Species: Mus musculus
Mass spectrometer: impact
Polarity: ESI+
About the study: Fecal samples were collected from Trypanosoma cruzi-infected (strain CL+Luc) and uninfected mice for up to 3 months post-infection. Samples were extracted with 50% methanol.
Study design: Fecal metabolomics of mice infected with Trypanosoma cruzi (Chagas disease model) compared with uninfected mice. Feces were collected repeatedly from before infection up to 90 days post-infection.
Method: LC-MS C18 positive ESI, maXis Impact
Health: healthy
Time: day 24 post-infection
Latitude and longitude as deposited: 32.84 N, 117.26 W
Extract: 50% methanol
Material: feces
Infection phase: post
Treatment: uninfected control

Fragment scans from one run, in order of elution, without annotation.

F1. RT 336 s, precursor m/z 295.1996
main peaks [above 25% of base peak]: 123.0481 | other peaks [below 25%]: 81.0766, 95.0901, 105.0760, 124.0494, 134.0634, 154.0791, 163.0816, 174.0952, 203.1169

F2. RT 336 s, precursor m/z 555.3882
main peaks [above 25% of base peak]: 131.0749, 277.0922, 455.3174 | other peaks [below 25%]: 103.0805, 130.0536, 132.0788, 164.0433, 335.2245, 553.2957, 553.3339

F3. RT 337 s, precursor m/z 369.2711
main peaks [above 25% of base peak]: 133.1059, 159.1220, 334.3130, 351.3351, 355.2655, 367.2477 | other peaks [below 25%]: 145.1063, 173.1364, 185.1355, 213.1689

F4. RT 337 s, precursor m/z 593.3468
main peaks [above 25% of base peak]: 180.1059, 303.1736 | other peaks [below 25%]: 124.0801, 181.1089, 304.1759, 343.1680, 344.1751, 345.1804, 468.2507, 469.2554

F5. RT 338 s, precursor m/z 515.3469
main peaks [above 25% of base peak]: 431.2486, 449.2588, 467.2703, 513.3215 | other peaks [below 25%]: 180.1060, 195.1044, 413.2379, 450.2666, 465.2545, 468.2733

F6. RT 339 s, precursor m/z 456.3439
main peaks [above 25% of base peak]: 85.0339, 121.1053, 135.1212, 144.1066, 149.0999, 161.1367, 189.1306, 277.2192, 379.2505, 449.2594

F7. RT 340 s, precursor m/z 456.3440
main peaks [above 25% of base peak]: 85.0339, 121.1057, 135.1214, 144.1056, 149.1001, 277.2191 | other peaks [below 25%]: 147.1212, 149.1374, 278.2232, 379.2511

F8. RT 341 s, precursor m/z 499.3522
main peaks [above 25% of base peak]: 497.3226 | other peaks [below 25%]: 95.0907, 209.1192, 293.2087, 313.2163, 333.2422, 334.2444, 351.1659, 481.3322, 482.3362

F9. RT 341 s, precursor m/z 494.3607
main peaks [above 25% of base peak]: 85.0340, 123.0476, 149.1009, 189.1318, 333.2457 | other peaks [below 25%]: 144.1057, 305.2508, 334.2495, 435.2759, 492.3319

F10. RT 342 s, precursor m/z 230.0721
main peaks [above 25% of base peak]: 158.0634, 169.0553, 202.0357 | other peaks [below 25%]: 130.0334, 156.0854, 174.0407, 184.0805, 197.0858, 203.0361, 215.0410

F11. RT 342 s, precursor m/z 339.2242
main peaks [above 25% of base peak]: 228.0500 | other peaks [below 25%]: 107.0907, 145.1059, 180.1070, 222.0142, 229.0569, 240.0611, 256.0515, 282.0295, 339.2197

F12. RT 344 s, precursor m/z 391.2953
main peaks [above 25% of base peak]: 133.1060, 145.1037, 147.1210, 159.1220, 161.1369, 199.1527, 215.1819, 309.2594, 327.2709, 355.2657
